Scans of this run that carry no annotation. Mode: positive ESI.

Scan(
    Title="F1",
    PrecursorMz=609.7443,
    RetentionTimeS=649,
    peaks=[(117.0880,35),(157.1220,11),(175.1325,24),(186.1201,26),(233.1736,39),(273.1858,18),(291.2166,19),(313.1985,12),(331.2057,11),(351.7221,13),(371.2387,26),(389.2493,38),(390.2534,22),(409.2651,14),(437.2766,11),(438.2784,10),(438.7798,10),(445.2695,16),(447.2891,51),(458.3045,13),(467.8083,12),(496.3310,10),(505.3331,24),(506.3382,15),(563.3729,33),(607.4666,31),(607.5327,17),(609.7432,100)]
)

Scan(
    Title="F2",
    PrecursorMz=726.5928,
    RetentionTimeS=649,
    peaks=[(105.0698,4),(115.0777,7),(133.0815,10),(135.1149,5),(163.0724,4),(175.1454,4),(183.0999,4),(243.1346,4),(259.1207,4),(262.2458,4),(282.1961,4),(283.2589,7),(335.2146,5),(400.7605,5),(401.2326,4),(409.7716,4),(445.2524,4),(471.2610,7),(471.3118,12),(487.8422,5),(490.3330,6),(509.3424,5),(612.9191,4),(632.4266,4),(706.6177,6),(723.5706,31),(724.5656,17),(726.5913,100)]
)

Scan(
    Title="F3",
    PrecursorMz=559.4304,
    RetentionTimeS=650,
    peaks=[(261.1403,3),(275.1592,100),(276.1654,13),(301.1769,3),(303.1899,3),(557.4155,4),(559.4318,12)]
)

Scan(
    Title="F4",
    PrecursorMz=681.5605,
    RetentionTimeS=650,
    peaks=[(243.0921,6),(283.2569,6),(284.2657,8),(337.1030,37),(338.1080,6),(365.1346,100),(366.1372,17),(399.2137,4),(401.2293,8),(679.5444,11),(681.5613,83)]
)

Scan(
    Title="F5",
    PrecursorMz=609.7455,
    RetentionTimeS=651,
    peaks=[(99.0777,10),(115.0736,13),(117.0863,32),(157.1151,18),(175.1284,25),(233.1702,10),(313.1986,14),(331.2062,18),(351.2178,8),(371.2467,10),(380.2401,13),(387.2314,9),(389.2482,45),(390.2496,10),(409.2589,12),(429.2804,9),(437.7799,9),(445.2762,10),(447.2928,59),(467.3013,23),(467.8113,15),(468.3093,13),(496.3431,8),(505.3331,32),(506.3405,16),(563.3717,35),(607.4669,41),(609.7481,100)]
)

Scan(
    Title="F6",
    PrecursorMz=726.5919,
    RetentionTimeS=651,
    peaks=[(105.0626,4),(141.1235,6),(166.1286,5),(177.0920,6),(189.1637,5),(191.1876,5),(231.0981,4),(235.1341,5),(261.1843,5),(262.2636,5),(263.2580,4),(284.2657,8),(307.2113,5),(311.2842,5),(332.2232,5),(397.3746,6),(399.4203,5),(409.2683,5),(428.2681,5),(441.2968,5),(445.2535,7),(468.2944,7),(473.3097,5),(485.2736,8),(505.3218,6),(723.5760,33),(724.5791,16),(726.5919,100)]
)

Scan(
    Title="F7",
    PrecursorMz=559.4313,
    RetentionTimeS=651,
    peaks=[(261.1457,4),(275.1590,100),(276.1627,14),(557.4216,4),(559.4349,14)]
)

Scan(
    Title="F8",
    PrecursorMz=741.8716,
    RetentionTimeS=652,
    peaks=[(99.0783,21),(115.0702,21),(117.0869,77),(157.1181,49),(158.1253,18),(175.1285,60),(176.1338,20),(195.1456,19),(233.1700,78),(262.2509,59),(273.2027,17),(291.2144,44),(309.2758,27),(389.2512,20),(438.2813,29),(447.2969,29),(505.3296,24),(544.5074,69),(545.5084,27),(562.5150,100),(563.5215,34),(621.4176,31),(679.4606,38),(724.5674,81),(725.5729,53),(737.5054,32),(739.5219,37),(739.5685,51)]
)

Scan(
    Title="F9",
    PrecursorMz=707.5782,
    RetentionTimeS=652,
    peaks=[(95.0839,4),(134.0991,3),(145.1006,5),(195.1156,4),(243.0945,4),(253.2096,4),(283.2562,4),(293.1158,4),(309.2769,5),(311.2892,28),(312.2897,5),(338.0993,4),(345.2375,4),(365.1333,100),(366.1349,32),(367.1426,5),(389.2719,6),(411.4052,3),(421.3480,4),(469.3212,4),(469.3594,4),(528.4340,3),(567.4489,4),(643.4404,13),(644.4318,4),(704.5079,11),(705.5208,14),(707.5775,77)]
)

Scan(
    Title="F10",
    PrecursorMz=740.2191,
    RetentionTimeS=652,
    peaks=[(115.0676,18),(117.0866,34),(157.1151,18),(175.1286,41),(215.1460,26),(233.1713,50),(244.1651,34),(262.2542,32),(273.1840,16),(291.2114,36),(331.2182,15),(349.2495,21),(389.2476,31),(496.3241,18),(505.3311,38),(532.5121,19),(544.5073,71),(545.5104,18),(562.5156,100),(563.3730,30),(563.5190,18),(564.3748,16),(621.4183,52),(679.4584,30),(724.5753,58),(725.5750,23),(737.5019,36),(737.5637,15)]
)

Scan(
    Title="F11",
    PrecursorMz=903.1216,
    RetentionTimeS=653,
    peaks=[(99.0763,6),(117.0870,18),(157.1181,8),(175.1304,16),(186.1204,28),(206.1362,8),(215.1426,17),(233.1719,10),(244.1625,27),(264.1797,6),(273.1835,19),(302.2041,12),(331.2267,7),(331.7300,6),(360.2478,6),(389.2519,11),(447.2942,14),(505.3319,13),(563.3776,10),(621.4138,11),(679.4571,13),(737.4969,12),(795.5434,9),(853.5853,7),(900.1391,37),(900.6459,46),(901.1436,22),(903.1213,100)]
)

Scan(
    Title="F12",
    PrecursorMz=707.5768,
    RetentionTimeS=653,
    peaks=[(111.0904,5),(112.0753,4),(117.0908,4),(121.1002,4),(138.1026,3),(203.1516,3),(227.1987,6),(262.2478,4),(309.2752,6),(310.2899,7),(311.2914,48),(312.2922,11),(313.2964,4),(364.9450,3),(365.1326,91),(365.1883,4),(366.1352,20),(399.2042,4),(411.3294,4),(540.3541,4),(561.4157,4),(643.4324,14),(704.5013,8),(705.4713,9),(705.5011,10),(705.5534,6),(705.6328,4),(707.5775,100)]
)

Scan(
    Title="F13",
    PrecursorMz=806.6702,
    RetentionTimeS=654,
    peaks=[(85.0960,5),(133.0809,6),(133.0968,5),(159.1147,6),(177.1080,5),(179.1736,8),(229.1429,5),(233.1718,5),(283.2614,19),(307.2605,100),(308.2721,8),(309.2719,5),(310.2778,5),(317.1796,7),(323.2605,17),(353.3018,6),(483.3592,6),(790.6046,6),(802.5333,6),(802.6088,5),(802.9232,5),(803.2153,8),(803.5867,8),(803.9050,5),(804.2293,5),(804.5353,5),(804.6405,9),(806.6664,6)]
)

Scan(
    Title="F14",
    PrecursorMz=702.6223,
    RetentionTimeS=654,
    peaks=[(95.0444,5),(133.1015,4),(205.0813,4),(215.1351,5),(235.1256,4),(250.1518,4),(251.1782,4),(309.2746,100),(310.2762,11),(311.2890,35),(312.2915,8),(333.1584,4),(365.1313,10),(377.1867,4),(387.2496,5),(415.2104,6),(416.2130,4),(417.2300,7),(418.2041,4),(418.2314,4),(419.2354,9),(443.2796,4),(518.3477,4),(643.4293,7),(699.4805,5),(699.5266,10),(699.5732,8),(702.6265,4)]
)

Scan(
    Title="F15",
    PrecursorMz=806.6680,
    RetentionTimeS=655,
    peaks=[(113.1246,11),(126.0932,10),(177.1098,19),(186.1195,9),(208.0999,8),(227.1200,11),(233.1621,12),(283.2622,58),(284.2689,10),(307.2589,100),(308.2652,25),(309.2743,25),(310.3684,8),(323.2585,29),(324.2593,8),(326.2749,8),(327.1852,10),(393.2990,8),(397.2092,7),(429.2928,9),(468.8163,9),(520.3239,7),(802.6020,13),(803.2308,17),(803.5483,19),(803.6880,9),(804.6541,14),(806.6591,16)]
)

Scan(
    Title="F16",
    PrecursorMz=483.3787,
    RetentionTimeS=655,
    peaks=[(111.0774,8),(133.0947,9),(140.1190,7),(146.9950,7),(171.0470,6),(207.1308,6),(226.1618,7),(227.1364,100),(240.2629,7),(335.1376,6),(337.1059,12),(394.4337,14),(481.2766,10),(483.3768,38)]
)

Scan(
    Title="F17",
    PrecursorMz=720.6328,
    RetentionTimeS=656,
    peaks=[(283.2601,100),(284.2610,17),(307.2616,23),(308.2631,9),(717.5111,3),(718.5006,4),(718.5848,4),(720.6270,7)]
)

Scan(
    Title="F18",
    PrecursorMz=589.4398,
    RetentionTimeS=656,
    peaks=[(153.1283,3),(217.1299,6),(276.1671,4),(284.2672,5),(289.1797,5),(302.1994,3),(303.1592,7),(303.1876,6),(304.1580,5),(305.1700,100),(306.1735,26),(365.1386,4),(432.4206,3),(585.4387,5),(586.4565,4),(587.4276,25),(587.4745,6),(587.5563,6),(589.4406,61)]
)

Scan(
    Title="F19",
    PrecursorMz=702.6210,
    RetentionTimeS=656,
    peaks=[(124.0808,4),(125.0820,3),(132.0850,3),(143.1065,3),(163.1412,4),(183.2038,4),(235.0881,5),(239.1493,5),(309.2770,100),(310.2822,21),(311.2932,18),(321.2485,3),(353.0981,3),(365.1339,9),(417.2205,22),(418.2478,3),(419.2474,3),(459.3708,5),(501.3863,4),(557.4484,3),(643.4279,3),(696.1034,3),(699.5178,10),(699.5590,9),(700.4965,7),(700.5518,6),(700.6708,4)]
)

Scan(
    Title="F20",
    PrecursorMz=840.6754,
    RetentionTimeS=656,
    peaks=[(95.0800,6),(127.1604,6),(157.0951,8),(177.1098,9),(227.1978,100),(228.2288,6),(229.2000,7),(233.1883,8),(263.2560,6),(290.7144,7),(291.2313,9),(293.2112,8),(311.2675,6),(315.2853,6),(365.1337,7),(409.7660,7),(499.2821,9),(501.3875,31),(527.3967,6),(554.3753,6),(584.4416,6),(679.4484,6),(836.6030,15),(837.5841,6),(837.6466,12),(838.5986,8),(838.6844,14),(840.6768,75)]
)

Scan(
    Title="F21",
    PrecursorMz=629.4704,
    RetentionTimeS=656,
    peaks=[(99.0770,9),(127.0662,8),(145.0992,12),(151.1081,12),(192.1799,8),(215.1803,8),(232.2093,8),(233.0712,28),(262.1452,10),(283.2603,75),(307.2597,10),(317.1699,37),(318.1714,16),(319.1907,13),(325.1952,31),(343.1829,18),(345.2010,100),(346.2068,17),(347.2125,24),(357.2209,9),(373.2264,14),(375.2485,9),(408.2638,9),(561.3666,11),(609.7485,11),(627.4602,29),(627.4919,29),(629.4734,99)]
)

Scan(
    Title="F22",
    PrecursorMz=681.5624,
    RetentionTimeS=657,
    peaks=[(283.2598,3),(284.2631,5),(284.2993,3),(337.1024,44),(338.1076,7),(365.1354,100),(366.1366,18),(367.1378,5),(399.2102,6),(401.2224,5),(415.3123,4),(679.5450,26),(681.5600,87)]
)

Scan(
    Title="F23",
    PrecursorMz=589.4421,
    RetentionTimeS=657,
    peaks=[(283.2621,3),(305.1703,100),(306.1747,6),(319.1934,3),(333.2074,8),(587.4311,8),(587.5467,5),(589.4443,33)]
)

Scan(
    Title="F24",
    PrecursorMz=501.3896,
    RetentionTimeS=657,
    peaks=[(95.0777,6),(113.0557,8),(149.0174,8),(161.1301,10),(175.1411,5),(199.1776,6),(215.1387,6),(218.1277,8),(219.1721,8),(221.1204,7),(225.2797,5),(227.2010,6),(228.2052,6),(245.1440,7),(261.1077,14),(455.3888,5),(499.3748,5),(501.3867,100)]
)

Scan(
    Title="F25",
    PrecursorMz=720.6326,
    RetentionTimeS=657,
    peaks=[(283.2607,100),(284.2610,13),(285.2631,3),(307.2619,24),(308.2698,7),(718.5784,3),(720.6229,5)]
)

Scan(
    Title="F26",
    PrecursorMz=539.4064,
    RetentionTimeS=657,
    peaks=[(77.0472,6),(81.0628,10),(99.0801,7),(100.0651,7),(105.0642,7),(109.0627,12),(112.0728,9),(113.0570,17),(123.1081,8),(133.0897,8),(147.1127,7),(151.1118,14),(152.1140,7),(157.0994,16),(158.9520,10),(164.1049,7),(175.1100,14),(181.1234,11),(193.1197,37),(202.1299,7),(212.1389,11),(225.2600,7),(233.1046,6),(279.2297,6),(282.2784,22),(283.1651,100),(284.1709,12),(539.4020,27)]
)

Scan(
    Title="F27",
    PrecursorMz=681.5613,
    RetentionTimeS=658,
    peaks=[(283.2614,8),(284.2709,4),(285.2662,6),(337.0733,3),(337.1056,36),(338.1044,9),(365.1347,100),(366.1383,21),(367.1376,4),(399.2122,4),(401.2248,4),(679.5457,26),(681.5632,76)]
)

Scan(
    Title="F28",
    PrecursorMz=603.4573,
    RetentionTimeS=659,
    peaks=[(307.1867,3),(317.1656,24),(318.1700,10),(319.1846,100),(320.1914,17),(365.1367,9),(601.4375,22),(603.4579,42)]
)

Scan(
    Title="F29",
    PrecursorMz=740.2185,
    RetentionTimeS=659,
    peaks=[(115.0720,32),(117.0858,90),(157.1194,84),(159.1344,24),(175.1310,100),(186.1220,47),(215.1465,21),(233.1717,82),(262.2550,62),(291.2141,36),(331.2203,30),(349.2571,25),(389.2498,37),(398.2800,22),(407.2963,24),(447.2871,44),(467.3058,23),(505.3355,63),(532.5040,19),(544.5098,84),(562.5142,71),(563.3785,35),(563.5208,30),(621.4240,26),(679.4600,56),(724.5753,59),(737.5015,33),(738.5047,22)]
)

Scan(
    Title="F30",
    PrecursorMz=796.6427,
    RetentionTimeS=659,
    peaks=[(89.0564,5),(99.0787,5),(117.0861,4),(133.0811,10),(175.1373,8),(221.1137,3),(226.9476,5),(227.1979,100),(228.2036,8),(233.1703,9),(235.1621,3),(260.2362,4),(337.1044,5),(425.2990,4),(447.2912,5),(459.2737,4),(483.3754,3),(496.3182,5),(505.3288,6),(563.3710,6),(663.4804,4),(679.4574,7),(792.5888,4),(793.5249,4),(793.5636,4),(793.6994,3),(794.6033,7),(796.6354,32)]
)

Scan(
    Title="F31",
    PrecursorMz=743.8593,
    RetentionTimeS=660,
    peaks=[(117.0869,85),(157.1188,33),(175.1280,78),(186.1201,57),(215.1420,32),(233.1725,84),(244.1643,28),(262.2495,37),(291.2140,60),(309.2754,100),(389.2496,38),(438.2919,28),(447.2929,63),(467.3125,27),(505.3344,60),(544.5081,88),(545.5157,26),(554.3716,28),(562.5179,76),(563.3759,68),(563.5234,29),(621.4167,57),(622.4182,25),(679.4612,56),(724.5734,78),(725.5776,25),(737.5047,49),(741.5408,44)]
)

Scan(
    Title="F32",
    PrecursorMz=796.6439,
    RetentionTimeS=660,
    peaks=[(94.0748,4),(157.1238,8),(175.1257,8),(227.1980,100),(228.2005,15),(233.1040,4),(233.1675,10),(234.1788,5),(239.1526,6),(243.2015,6),(260.2444,5),(277.2078,6),(289.1370,4),(295.2628,4),(337.1068,9),(338.1073,4),(369.2390,4),(389.2539,4),(389.2737,5),(505.3427,5),(563.3716,10),(597.4240,4),(621.4194,5),(641.4288,7),(679.4536,5),(737.4915,5),(794.5646,4),(796.6493,41)]
)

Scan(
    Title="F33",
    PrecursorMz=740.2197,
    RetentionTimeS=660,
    peaks=[(101.0877,16),(115.0701,29),(117.0881,47),(157.1194,47),(175.1292,88),(186.1198,16),(233.1718,100),(244.1636,21),(262.2500,34),(291.2154,26),(309.2204,22),(349.2565,18),(389.2513,19),(425.3055,15),(438.2838,25),(447.2931,57),(483.3456,19),(505.3387,47),(544.5067,32),(562.5176,46),(563.3748,18),(563.5132,15),(621.4222,29),(679.4605,22),(680.4674,15),(724.5726,60),(737.4960,23),(738.5112,26)]
)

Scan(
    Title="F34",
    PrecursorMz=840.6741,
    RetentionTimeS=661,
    peaks=[(115.0725,4),(133.0836,8),(175.1378,5),(177.1133,7),(184.8878,5),(227.1985,100),(228.2014,23),(233.1717,6),(247.1981,5),(263.2342,5),(269.1859,4),(271.2224,4),(283.2559,14),(291.2229,5),(365.1297,4),(385.2137,4),(447.2982,5),(496.8377,6),(543.3665,6),(554.8976,4),(563.3762,5),(641.4371,6),(664.6235,5),(681.4582,6),(837.5526,8),(837.6307,7),(838.6816,5),(840.6714,40)]
)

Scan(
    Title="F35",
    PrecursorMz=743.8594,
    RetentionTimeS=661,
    peaks=[(99.0762,23),(115.0727,32),(117.0872,48),(157.1201,40),(175.1295,48),(186.1208,25),(233.1741,56),(244.1578,23),(273.1877,28),(291.2112,32),(302.2059,23),(309.2759,100),(331.2280,23),(389.2529,41),(447.2900,50),(467.3048,24),(505.3355,48),(544.5081,36),(562.5187,37),(563.3766,42),(563.5245,30),(621.4214,29),(679.4578,41),(724.5759,30),(737.5043,58),(738.5046,27),(741.5330,39),(741.5657,46)]
)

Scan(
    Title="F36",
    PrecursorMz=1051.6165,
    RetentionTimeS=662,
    peaks=[(117.0867,2),(163.1056,3),(265.1349,3),(299.1847,2),(307.1266,2),(315.1865,3),(336.8426,2),(405.2115,2),(407.0326,3),(453.0272,4),(454.0281,4),(471.0580,2),(509.0853,3),(511.3571,2),(527.1072,2),(610.3796,2),(633.4189,2),(635.3565,2),(639.2360,5),(640.2263,4),(641.2341,3),(695.3066,2),(715.5557,2),(771.3765,2),(955.5513,2),(1047.7903,2),(1049.5936,17),(1051.6198,100)]
)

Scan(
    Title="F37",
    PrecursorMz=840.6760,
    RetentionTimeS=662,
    peaks=[(113.1259,4),(117.0888,5),(133.0815,4),(173.1429,3),(175.1278,4),(177.1072,4),(186.1152,4),(227.1977,100),(228.2029,15),(247.1356,5),(271.1871,4),(283.2582,8),(365.1391,4),(447.2968,4),(495.3696,4),(505.3350,4),(583.4460,4),(622.4402,4),(664.6365,3),(682.6557,6),(705.6260,4),(795.5704,4),(836.6342,5),(837.5747,11),(837.6536,6),(838.5782,5),(838.6313,7),(840.6818,35)]
)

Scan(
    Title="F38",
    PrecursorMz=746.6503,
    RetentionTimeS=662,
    peaks=[(117.0866,7),(161.1306,7),(175.1275,8),(262.2493,9),(309.2771,100),(310.2812,20),(311.2878,14),(365.1317,5),(380.2501,12),(389.2503,8),(409.2622,7),(409.7634,9),(438.2886,10),(438.7876,5),(447.2917,6),(467.3046,15),(467.8052,7),(496.3325,11),(505.3311,12),(525.3497,8),(554.8754,5),(583.3986,6),(679.4651,7),(737.5038,9),(743.5714,8),(743.6410,5),(744.5554,8),(744.8439,18)]
)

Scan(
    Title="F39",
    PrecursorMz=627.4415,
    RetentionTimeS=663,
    peaks=[(115.0693,24),(117.0895,47),(157.1179,58),(175.1299,71),(186.1216,57),(233.1708,56),(244.1642,21),(273.1843,32),(313.1980,26),(371.2437,31),(380.2480,31),(389.2532,78),(390.2478,21),(409.2722,32),(409.7745,37),(438.2791,45),(445.2771,31),(447.2924,96),(448.2925,36),(503.3191,25),(505.3353,100),(506.3335,24),(554.3674,24),(563.3784,44),(621.4202,55),(622.4315,39),(624.5069,22),(625.4633,44)]
)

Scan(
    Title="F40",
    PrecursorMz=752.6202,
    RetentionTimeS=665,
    peaks=[(166.0552,3),(167.0998,3),(191.1397,4),(221.1360,3),(227.1642,5),(227.1978,100),(228.2013,17),(295.2655,3),(311.2919,4),(312.2983,4),(469.2902,3),(752.6166,37)]
)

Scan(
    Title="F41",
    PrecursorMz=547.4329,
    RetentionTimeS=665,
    peaks=[(98.0688,5),(130.1581,7),(135.0734,8),(151.1109,12),(174.0926,8),(195.1610,5),(199.1656,19),(200.1636,5),(217.1137,7),(223.1249,12),(229.1877,6),(231.0770,6),(233.0881,6),(233.1088,6),(235.0995,6),(235.1281,100),(236.1338,7),(261.1410,5),(263.1569,8),(278.2039,5),(289.1752,4),(337.1037,16),(417.3330,6),(477.0163,7),(544.4011,8),(545.4165,15),(545.4780,5),(547.4301,50)]
)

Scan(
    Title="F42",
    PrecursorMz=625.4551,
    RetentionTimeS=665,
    peaks=[(115.0701,27),(117.0874,91),(157.1175,27),(175.1294,51),(186.1213,39),(197.1106,17),(211.0919,45),(233.1721,74),(251.1804,17),(291.2155,30),(309.2297,20),(313.1970,26),(387.2336,17),(389.2510,74),(409.2627,28),(438.2850,23),(445.2798,15),(447.2899,71),(448.2980,21),(467.3029,23),(496.8252,17),(503.3164,19),(505.3363,57),(561.3600,20),(563.3763,62),(621.4168,44),(623.4639,100),(623.5176,56)]
)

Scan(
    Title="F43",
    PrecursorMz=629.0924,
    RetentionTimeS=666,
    peaks=[(117.0864,74),(157.1194,26),(175.1286,30),(186.1192,15),(233.1702,45),(273.1869,18),(283.2628,46),(307.2632,21),(313.1967,15),(325.1961,16),(331.2082,36),(371.2434,16),(380.2484,16),(389.2489,47),(408.2587,23),(409.2654,18),(438.2804,25),(447.2943,80),(505.3327,60),(506.3380,25),(525.3545,19),(545.3654,18),(563.3727,49),(564.3875,17),(621.4213,35),(622.4138,24),(627.4561,37),(629.0901,100)]
)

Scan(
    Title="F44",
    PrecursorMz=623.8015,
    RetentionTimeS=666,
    peaks=[(108.0810,14),(115.0734,39),(117.0879,57),(137.1030,12),(157.1196,22),(166.1244,13),(175.1276,73),(186.1214,29),(211.0912,17),(215.1419,23),(233.1701,45),(244.1683,21),(291.2167,25),(331.2070,22),(371.2366,16),(380.2446,17),(380.7393,13),(389.2494,48),(445.2730,21),(447.2907,65),(487.3193,13),(503.3270,16),(505.3323,100),(506.3350,20),(563.3773,45),(564.3828,22),(621.4166,36),(621.4763,16)]
)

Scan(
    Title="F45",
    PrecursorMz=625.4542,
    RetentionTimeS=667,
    peaks=[(115.0713,28),(117.0869,100),(157.1189,34),(175.1299,82),(186.1193,31),(211.0909,23),(215.1599,16),(233.1730,50),(234.1813,23),(291.2122,20),(331.2081,21),(380.2432,19),(389.2486,76),(409.2648,21),(409.7624,17),(438.2851,23),(447.2911,89),(448.2966,23),(467.3085,21),(496.3260,19),(503.3120,16),(505.3354,58),(506.3430,17),(563.3743,45),(621.4153,53),(622.4265,21),(623.4651,69),(623.5186,70)]
)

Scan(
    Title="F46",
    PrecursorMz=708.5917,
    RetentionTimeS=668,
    peaks=[(97.0958,4),(193.0841,3),(205.1160,3),(227.1986,100),(228.2017,8),(229.2013,3),(239.1508,3),(252.1537,3),(311.2895,5),(312.2939,5),(365.1360,75),(366.1391,30),(453.3032,4),(645.4485,4),(705.4955,6),(708.5820,33)]
)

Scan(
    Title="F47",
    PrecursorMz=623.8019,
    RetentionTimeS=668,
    peaks=[(115.0689,25),(117.0870,82),(157.1180,53),(175.1292,91),(186.1194,30),(211.0914,48),(215.1397,42),(233.1703,100),(244.1629,20),(251.1833,17),(291.2172,47),(331.2088,22),(367.2637,16),(371.2400,16),(380.2432,17),(389.2497,37),(447.2894,78),(448.2991,29),(467.3046,17),(503.3175,25),(505.3303,73),(506.3349,24),(561.3599,17),(563.3719,73),(564.3809,25),(619.3959,16),(621.4206,57),(621.5360,17)]
)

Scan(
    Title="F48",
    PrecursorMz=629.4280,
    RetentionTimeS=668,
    peaks=[(117.0885,49),(175.1302,27),(233.1723,44),(283.2607,91),(307.2587,30),(309.2715,18),(313.1940,25),(325.2016,21),(331.2060,23),(351.2259,23),(371.2390,22),(380.2452,32),(389.2514,63),(409.2629,20),(438.2852,37),(447.2909,56),(448.2951,17),(467.3103,22),(467.8070,16),(505.3410,33),(506.3438,24),(525.8421,18),(563.3743,40),(564.3802,17),(621.4146,47),(622.4226,27),(627.4555,33),(629.4252,100)]
)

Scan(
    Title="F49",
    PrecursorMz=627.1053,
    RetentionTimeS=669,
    peaks=[(115.0723,30),(117.0860,82),(157.1189,27),(175.1284,97),(186.1215,73),(215.1434,27),(215.1613,25),(233.1735,77),(273.1820,25),(291.2143,35),(302.2059,27),(313.1952,38),(380.2446,22),(389.2487,71),(390.2528,22),(409.2618,39),(438.2850,33),(438.7814,23),(447.2885,100),(448.2897,35),(467.3093,25),(503.3210,25),(505.3339,92),(563.3733,61),(564.3776,34),(621.4151,77),(624.5190,21),(625.5020,28)]
)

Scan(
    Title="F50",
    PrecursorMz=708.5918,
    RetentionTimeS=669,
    peaks=[(133.0847,6),(161.1140,3),(165.0906,3),(197.1004,3),(227.1974,100),(228.2014,18),(283.2523,3),(311.2908,6),(312.2964,10),(365.1358,72),(366.1365,15),(427.2437,3),(706.5427,6),(708.5847,40)]
)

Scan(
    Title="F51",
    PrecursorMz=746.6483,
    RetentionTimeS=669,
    peaks=[(115.0733,6),(175.1305,10),(309.2787,100),(310.2824,23),(311.2876,13),(331.2013,6),(371.2394,6),(380.2462,16),(389.2436,13),(409.2679,27),(409.7646,10),(438.2864,15),(447.2849,13),(448.2952,11),(467.3046,19),(496.3238,12),(505.3277,10),(525.3538,7),(525.8438,10),(554.8699,8),(621.4184,7),(622.4150,7),(679.4597,13),(680.4644,9),(737.5026,15),(738.4913,7),(743.5688,6),(744.8402,54)]
)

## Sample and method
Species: Homo sapiens
Instrument: maXis
Study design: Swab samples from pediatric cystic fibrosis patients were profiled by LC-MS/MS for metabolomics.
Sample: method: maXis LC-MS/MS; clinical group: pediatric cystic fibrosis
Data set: Pediatric CF samples
Accession: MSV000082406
